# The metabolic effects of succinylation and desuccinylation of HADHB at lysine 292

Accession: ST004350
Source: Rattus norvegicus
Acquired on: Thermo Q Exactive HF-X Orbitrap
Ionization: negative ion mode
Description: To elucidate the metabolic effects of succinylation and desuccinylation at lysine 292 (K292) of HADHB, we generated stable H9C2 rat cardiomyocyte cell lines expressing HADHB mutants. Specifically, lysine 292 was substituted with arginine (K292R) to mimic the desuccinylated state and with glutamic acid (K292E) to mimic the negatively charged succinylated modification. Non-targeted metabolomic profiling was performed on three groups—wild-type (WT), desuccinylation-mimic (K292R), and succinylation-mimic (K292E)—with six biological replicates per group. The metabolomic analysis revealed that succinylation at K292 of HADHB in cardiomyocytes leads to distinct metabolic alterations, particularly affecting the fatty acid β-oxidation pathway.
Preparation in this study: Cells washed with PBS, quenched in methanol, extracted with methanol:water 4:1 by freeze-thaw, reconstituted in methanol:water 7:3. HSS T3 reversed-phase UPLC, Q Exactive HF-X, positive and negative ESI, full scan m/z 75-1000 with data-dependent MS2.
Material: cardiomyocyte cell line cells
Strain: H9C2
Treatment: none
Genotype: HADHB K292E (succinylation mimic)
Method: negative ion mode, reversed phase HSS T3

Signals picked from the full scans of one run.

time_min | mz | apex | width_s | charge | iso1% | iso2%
8.47 | 646.128 | 7.5e5 | 4 | - | - | -
8.47 | 433.331 | 3.4e5 | 5 | - | - | -
8.49 | 149.009 | 3.6e6 | 5 | - | - | -
8.49 | 315.074 | 3.3e6 | 4 | 1 | 21 | -
8.49 | 91.029 | 1.6e6 | 4 | - | - | -
8.49 | 167.037 | 1.1e6 | 5 | - | - | -
8.49 | 350.305 | 1.0e6 | 5 | 1 | 29 | -
8.50 | 84.008 | 2.4e6 | 3 | - | - | -
8.50 | 373.043 | 1.9e6 | 21 | 1 | 33 | -
8.50 | 225.062 | 7.1e5 | 6 | - | - | -
8.50 | 680.509 | 3.6e5 | 21 | - | - | -
8.50 | 97.003 | 3.5e5 | 5 | - | - | -
8.51 | 223.073 | 6.4e5 | 6 | - | - | -
8.53 | 341.269 | 1.2e6 | 5 | 1 | 25 | -
8.53 | 307.300 | 8.0e5 | 5 | - | - | -
8.54 | 119.034 | 4.7e6 | 9 | - | - | -
8.54 | 92.010 | 2.1e6 | 5 | - | - | -
8.54 | 93.008 | 1.8e6 | 5 | - | - | -
8.54 | 351.289 | 1.7e6 | 5 | 1 | 33 | -
8.54 | 94.004 | 9.8e5 | 8 | - | - | -
8.54 | 95.024 | 7.5e5 | 6 | - | - | -
8.54 | 134.059 | 7.3e5 | 6 | - | - | -
8.54 | 725.535 | 6.3e5 | 5 | - | - | -
8.54 | 118.004 | 5.6e5 | 8 | - | - | -
8.54 | 85.003 | 4.9e5 | 10 | - | - | -
8.54 | 113.023 | 4.0e5 | 10 | - | - | -
8.55 | 394.278 | 1.9e6 | 4 | - | - | -
8.55 | 427.298 | 1.8e6 | 9 | 1 | 31 | -
8.55 | 627.558 | 1.6e6 | 3 | - | - | -
8.56 | 379.320 | 3.8e5 | 12 | - | - | -
8.58 | 106.031 | 1.3e6 | 11 | - | - | -
8.58 | 106.047 | 1.2e6 | 11 | - | - | -
8.58 | 106.052 | 6.9e5 | 8 | - | - | -
8.58 | 187.073 | 6.8e5 | 6 | - | - | -
8.58 | 137.035 | 4.4e5 | 10 | - | - | -
8.58 | 173.065 | 4.2e5 | 10 | - | - | -
8.58 | 97.040 | 4.1e5 | 12 | - | - | -
8.58 | 134.054 | 3.9e5 | 8 | - | - | -
8.58 | 249.090 | 3.4e5 | 8 | - | - | -
8.59 | 297.280 | 2.9e6 | 5 | 1 | 23 | -
